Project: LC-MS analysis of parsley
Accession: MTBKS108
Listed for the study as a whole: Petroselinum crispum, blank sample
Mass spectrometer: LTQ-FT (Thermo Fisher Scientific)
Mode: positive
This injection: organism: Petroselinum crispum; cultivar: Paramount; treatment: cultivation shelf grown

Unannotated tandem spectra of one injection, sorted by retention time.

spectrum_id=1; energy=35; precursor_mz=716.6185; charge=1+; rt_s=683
m/e        Abund
464.674    26
528.919    27
586.490    68
630.478    43
632.517    713
670.573    1000
673.893    36
698.770    188

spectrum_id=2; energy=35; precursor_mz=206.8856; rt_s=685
m/e        Abund
122.792    1000

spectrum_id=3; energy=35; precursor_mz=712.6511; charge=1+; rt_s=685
m/e        Abund
374.787    142
458.348    84
459.781    28
460.780    178
499.116    47
520.928    37
525.021    90
538.450    27
542.530    104
543.679    48
544.623    1000
546.550    39
592.028    25
598.479    25
625.935    25
626.731    82
628.214    696
628.836    740
666.023    184
689.056    37
689.890    64
694.617    76

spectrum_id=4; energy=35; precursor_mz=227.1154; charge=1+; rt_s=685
m/e        Abund
167.970    1000
180.901    23
209.190    29
209.897    93

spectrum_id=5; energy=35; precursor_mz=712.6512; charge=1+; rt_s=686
m/e        Abund
290.938    90
292.818    47
374.727    31
458.657    122
460.484    193
500.006    29
518.855    47
542.507    251
544.531    1000
561.633    25
626.057    88
627.702    290
628.726    912
666.174    64
666.883    52
670.071    59
689.066    25

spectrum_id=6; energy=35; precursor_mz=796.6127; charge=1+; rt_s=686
m/e        Abund
290.721    133
305.164    55
325.070    50
440.966    49
462.817    54
464.806    91
542.727    307
544.354    502
564.930    41
584.857    65
617.962    166
628.384    436
628.991    180
630.232    53
653.843    73
657.834    42
666.230    39
694.529    106
710.590    139
712.486    1000
749.936    129
750.877    97

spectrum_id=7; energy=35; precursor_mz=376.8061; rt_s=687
m/e        Abund
189.210    575
203.239    103
206.871    26
208.979    39
219.108    29
235.020    59
244.944    24
267.114    22
290.748    237
293.087    1000
306.039    27
316.276    32
316.975    95
333.789    22
337.018    65
352.955    182
359.135    219

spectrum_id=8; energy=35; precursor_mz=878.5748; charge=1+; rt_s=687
m/e        Abund
458.204    31
542.941    79
621.877    189
626.456    49
667.075    34
674.919    40
708.824    86
710.540    246
722.966    89
735.240    81
791.727    40
792.734    71
793.978    1000
794.857    450
832.618    29
836.545    220
855.035    46
860.563    42
861.704    146

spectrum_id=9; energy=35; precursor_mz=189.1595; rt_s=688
m/e        Abund
59.986     181
83.981     68
129.988    1000

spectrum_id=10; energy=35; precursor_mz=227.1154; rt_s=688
m/e        Abund
168.050    1000
180.954    77
210.082    278

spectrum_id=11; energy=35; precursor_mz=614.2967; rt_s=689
m/e        Abund
255.840    37
374.940    45
384.086    31
402.098    48
421.892    31
443.985    59
448.663    27
462.014    29
470.932    72
477.968    41
482.172    32
483.755    30
528.903    98
529.800    1000
530.786    111
538.663    39
541.939    33
554.757    96
558.837    78
567.965    209
568.645    53
597.045    49

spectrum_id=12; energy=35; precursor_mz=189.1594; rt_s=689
m/e        Abund
59.969     199
83.989     68
130.006    1000

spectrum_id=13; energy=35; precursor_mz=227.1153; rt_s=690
m/e        Abund
122.908    40
153.967    42
168.077    681
180.884    129
196.162    47
196.773    31
209.109    389
210.092    1000

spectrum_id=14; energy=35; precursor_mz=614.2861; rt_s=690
m/e        Abund
212.966    244
333.254    247
368.167    250
402.018    253
421.914    230
443.807    272
458.942    153
482.130    196
483.991    135
511.795    279
516.492    367
522.057    186
529.571    165
530.184    475
542.879    406
553.575    155
554.913    203
555.786    163
558.618    293
567.847    248
595.877    366
596.822    1000

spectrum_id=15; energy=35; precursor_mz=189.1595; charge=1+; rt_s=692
m/e        Abund
59.968     188
83.969     81
129.980    1000

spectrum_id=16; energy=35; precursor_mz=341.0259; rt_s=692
m/e        Abund
186.178    29
186.991    29
204.895    27
209.005    384
212.848    508
226.910    30
237.185    45
240.947    171
242.135    124
263.200    29
278.176    44
279.993    171
281.297    76
282.144    81
283.230    27
284.921    153
296.924    35
310.272    28
310.983    47
322.078    545
323.079    614
324.129    1000

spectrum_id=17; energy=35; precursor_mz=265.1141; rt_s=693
m/e        Abund
121.990    1000
133.000    196
143.990    546
156.039    49

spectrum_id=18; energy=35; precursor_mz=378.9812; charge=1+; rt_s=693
m/e        Abund
208.966    1000
361.094    27

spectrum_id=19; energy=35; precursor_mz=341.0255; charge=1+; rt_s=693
m/e        Abund
161.086    25
178.981    23
187.114    21
208.931    1000
212.895    257
226.949    31
240.971    50
253.120    21
268.108    37
280.210    45
285.104    109
297.023    33
306.088    46
309.992    22
322.879    592
324.089    607

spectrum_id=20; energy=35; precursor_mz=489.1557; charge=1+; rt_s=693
m/e        Abund
204.873    92
259.133    74
267.968    60
308.789    95
311.960    1000
313.081    502
319.060    32
355.117    51
356.047    35
357.035    978
358.115    469
368.209    39
374.238    147
391.124    370
396.866    40
399.001    60
417.881    38
430.053    33
452.081    29
470.101    29
471.210    947
472.305    260

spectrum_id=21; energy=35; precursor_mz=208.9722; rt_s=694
m/e        Abund
191.020    586
191.903    1000

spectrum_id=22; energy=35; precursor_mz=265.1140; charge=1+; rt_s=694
m/e        Abund
121.973    1000
133.032    234
144.044    494
156.096    47

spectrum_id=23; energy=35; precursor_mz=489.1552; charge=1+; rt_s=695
m/e        Abund
268.016    66
311.983    1000
313.075    285
356.267    154
357.021    884
358.080    102
368.045    24
374.263    119
382.731    41
391.151    109
397.066    32
470.523    100
471.224    363
472.156    132

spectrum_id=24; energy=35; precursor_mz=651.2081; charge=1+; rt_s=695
m/e        Abund
275.062    161
292.885    147
319.935    122
321.210    878
325.074    366
338.971    671
414.966    142
426.909    90
457.010    110
458.933    77
469.985    69
471.224    132
488.464    119
497.395    73
504.718    86
517.844    123
518.952    1000
552.965    69
589.692    83
596.961    91
632.681    464
633.472    165

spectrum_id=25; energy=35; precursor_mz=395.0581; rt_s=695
m/e        Abund
209.052    24
211.034    39
222.976    33
224.983    40
233.008    71
247.869    45
248.907    39
266.008    206
290.083    24
335.931    42
377.127    1000

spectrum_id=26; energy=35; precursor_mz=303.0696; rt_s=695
m/e        Abund
169.045    34
171.060    181
175.063    48
186.060    33
189.038    77
198.055    37
213.212    24
213.968    23
232.120    38
241.071    34
242.144    111
244.168    54
257.107    33
258.040    62
259.032    67
268.052    92
268.993    31
284.338    169
285.090    597
286.021    1000

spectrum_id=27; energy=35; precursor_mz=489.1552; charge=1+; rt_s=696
m/e        Abund
246.045    38
259.153    50
311.972    760
313.245    365
341.002    64
342.958    70
346.098    40
353.154    41
355.315    44
356.965    873
358.168    297
374.160    91
391.150    193
396.325    38
397.039    126
426.428    40
429.929    95
452.310    48
459.560    73
470.511    354
471.248    1000
472.123    213

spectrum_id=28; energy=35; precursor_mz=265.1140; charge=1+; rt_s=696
m/e        Abund
121.998    1000
133.039    192
143.954    540
155.920    48

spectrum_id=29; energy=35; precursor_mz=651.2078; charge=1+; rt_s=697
m/e        Abund
321.047    1000
325.134    236
338.302    127
338.946    299
415.233    162
425.814    167
442.799    167
447.453    434
460.767    193
500.609    134
505.107    103
519.200    500
559.024    94
562.035    236
577.216    272
580.146    137
633.266    769
634.146    118

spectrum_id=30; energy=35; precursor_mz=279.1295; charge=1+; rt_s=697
m/e        Abund
129.990    54
130.846    30
132.043    29
147.041    300
149.071    39
164.844    25
166.969    54
177.194    20
201.195    68
205.074    137
206.908    28
212.937    30
219.135    55
233.164    48
236.272    29
247.998    22
250.996    57
252.268    43
258.850    26
261.128    1000

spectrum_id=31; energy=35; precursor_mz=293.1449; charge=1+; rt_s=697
m/e        Abund
129.951    74
147.062    1000
263.036    21
275.116    63

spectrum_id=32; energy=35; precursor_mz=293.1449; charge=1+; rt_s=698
m/e        Abund
129.925    68
146.934    1000
275.152    59

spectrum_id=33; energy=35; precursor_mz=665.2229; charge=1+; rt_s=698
m/e        Abund
475.070    124
487.745    308
519.222    1000
591.225    409
647.526    227

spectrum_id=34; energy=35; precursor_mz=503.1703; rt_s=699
m/e        Abund
340.056    781
357.005    1000
366.919    621
375.391    507
441.957    715
484.932    571
485.556    443
486.415    345

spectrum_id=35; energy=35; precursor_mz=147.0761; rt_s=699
m/e        Abund
129.942    1000

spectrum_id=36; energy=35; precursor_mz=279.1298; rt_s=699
m/e        Abund
134.883    22
142.174    55
150.054    42
150.930    22
161.115    63
200.970    102
212.999    71
215.027    238
216.936    32
233.077    71
235.074    94
250.902    22
261.242    1000
262.142    42
270.783    56

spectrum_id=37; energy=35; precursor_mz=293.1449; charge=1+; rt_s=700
m/e        Abund
130.076    63
147.001    1000
275.202    23

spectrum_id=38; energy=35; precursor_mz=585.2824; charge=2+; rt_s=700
m/e        Abund
567.099    1000
777.947    409

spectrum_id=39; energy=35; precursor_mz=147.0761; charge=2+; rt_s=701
m/e        Abund
129.924    1000

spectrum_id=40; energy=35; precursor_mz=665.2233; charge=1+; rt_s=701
m/e        Abund
323.317    293
339.307    258
354.011    290
519.240    1000
533.386    353
573.008    473
582.772    87
603.222    149
619.474    149

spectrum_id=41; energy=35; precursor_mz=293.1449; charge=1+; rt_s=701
m/e        Abund
124.030    83
130.050    106
132.098    244
147.076    1000
148.102    716
165.186    56
195.251    31
203.176    61
206.903    121
233.093    124
235.006    98
249.133    91
252.225    39
263.079    90
264.096    71
275.174    771
276.232    202
277.318    136
285.241    60

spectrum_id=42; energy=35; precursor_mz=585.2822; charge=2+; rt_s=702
m/e        Abund
330.888    1000

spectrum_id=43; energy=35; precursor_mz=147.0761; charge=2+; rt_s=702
m/e        Abund
129.943    1000

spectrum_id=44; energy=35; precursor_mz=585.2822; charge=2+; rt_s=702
m/e        Abund
402.059    388
488.092    255
566.727    235
568.352    1000

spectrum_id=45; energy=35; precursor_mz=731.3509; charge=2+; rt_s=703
m/e        Abund
410.300    109
506.703    297
532.642    223
584.996    442
894.309    506
975.726    220
1420.016   1000

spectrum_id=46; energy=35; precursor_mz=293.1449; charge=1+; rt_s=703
m/e        Abund
129.962    51
131.040    63
146.995    1000
148.062    849
174.207    36
215.064    26
238.125    46
250.176    58
252.250    46
258.105    48
276.277    174
277.247    80
284.859    42

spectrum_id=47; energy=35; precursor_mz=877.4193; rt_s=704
m/e        Abund
663.890    1000

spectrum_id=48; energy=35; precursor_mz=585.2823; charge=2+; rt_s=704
m/e        Abund
363.122    1000

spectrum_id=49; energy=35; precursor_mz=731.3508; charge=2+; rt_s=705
m/e        Abund
309.637    552
595.174    602
607.794    415
713.112    438
969.542    530
1454.174   1000

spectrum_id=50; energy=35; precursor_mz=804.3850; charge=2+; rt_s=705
m/e        Abund
786.966    1000

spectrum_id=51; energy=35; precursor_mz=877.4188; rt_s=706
m/e        Abund
620.363    1000

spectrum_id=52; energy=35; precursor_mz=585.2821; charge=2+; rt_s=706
m/e        Abund
424.383    1000

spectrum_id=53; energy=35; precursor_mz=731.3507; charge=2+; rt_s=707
m/e        Abund
657.998    254
748.557    581
827.194    1000
1187.090   489

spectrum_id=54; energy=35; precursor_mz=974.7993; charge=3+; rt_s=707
m/e        Abund
975.315    1000

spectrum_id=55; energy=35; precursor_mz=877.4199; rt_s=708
m/e        Abund
694.703    1000

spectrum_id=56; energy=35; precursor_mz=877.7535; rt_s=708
m/e        Abund
332.221    1000

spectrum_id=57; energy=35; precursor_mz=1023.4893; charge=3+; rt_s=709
m/e        Abund
965.124    1000

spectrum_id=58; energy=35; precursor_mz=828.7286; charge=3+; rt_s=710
m/e        Abund
489.260    1000

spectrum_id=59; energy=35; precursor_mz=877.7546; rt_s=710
m/e        Abund
715.568    1000

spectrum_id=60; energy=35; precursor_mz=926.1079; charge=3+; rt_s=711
m/e        Abund
637.639    690
827.112    507
926.112    1000
